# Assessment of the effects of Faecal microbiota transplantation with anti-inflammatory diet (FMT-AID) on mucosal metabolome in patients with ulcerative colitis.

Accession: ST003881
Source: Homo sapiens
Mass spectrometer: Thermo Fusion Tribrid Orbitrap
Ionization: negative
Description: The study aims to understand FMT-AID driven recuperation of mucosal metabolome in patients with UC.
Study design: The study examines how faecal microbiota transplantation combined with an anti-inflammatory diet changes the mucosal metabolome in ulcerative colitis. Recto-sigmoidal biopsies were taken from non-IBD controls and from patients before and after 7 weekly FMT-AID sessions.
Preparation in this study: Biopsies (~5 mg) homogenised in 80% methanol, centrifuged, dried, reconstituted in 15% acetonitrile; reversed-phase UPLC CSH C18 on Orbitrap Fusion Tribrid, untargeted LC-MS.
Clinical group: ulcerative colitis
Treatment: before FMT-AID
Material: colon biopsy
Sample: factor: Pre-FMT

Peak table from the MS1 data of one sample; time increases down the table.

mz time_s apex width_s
171.1026 251 7.2e3 25
237.0617 251 6.8e3 25
115.0399 253 7.9e4 416
344.0403 253 3.5e4 45
465.5601 253 2.3e4 14
328.0455 253 1.7e4 21
154.9749 253 1.4e4 23
552.2064 253 1.0e4 14
258.9162 253 9.7e3 16
457.2055 255 3.7e4 12
331.1625 255 2.9e4 23
299.0539 255 1.8e4 50
365.1832 255 1.3e4 25
228.9603 255 1.1e4 64
332.1465 255 1.1e4 18
422.9414 255 9.1e3 41
610.0599 255 8.6e3 18
123.0279 255 7.2e3 23
433.1230 257 4.4e4 9
399.2000 257 1.9e4 7
422.0934 257 1.2e4 21
142.9248 257 1.0e4 222
485.5631 257 9.7e3 14
354.1057 258 8.9e4 25
279.0988 258 7.1e4 9
414.1997 258 4.3e4 16
400.1113 258 4.0e4 29
651.3113 258 2.5e4 13
251.1138 258 2.4e4 11
417.1014 258 2.3e4 14
696.2603 258 2.0e4 9
358.9767 258 1.6e4 14
376.9818 258 1.5e4 14
388.1840 258 1.5e4 21
265.1195 258 1.3e4 16
187.0612 258 1.3e4 13
325.1520 258 1.0e4 12
390.0823 258 9.7e3 9
175.0611 258 8.5e3 21
91.2349 258 7.3e3 20
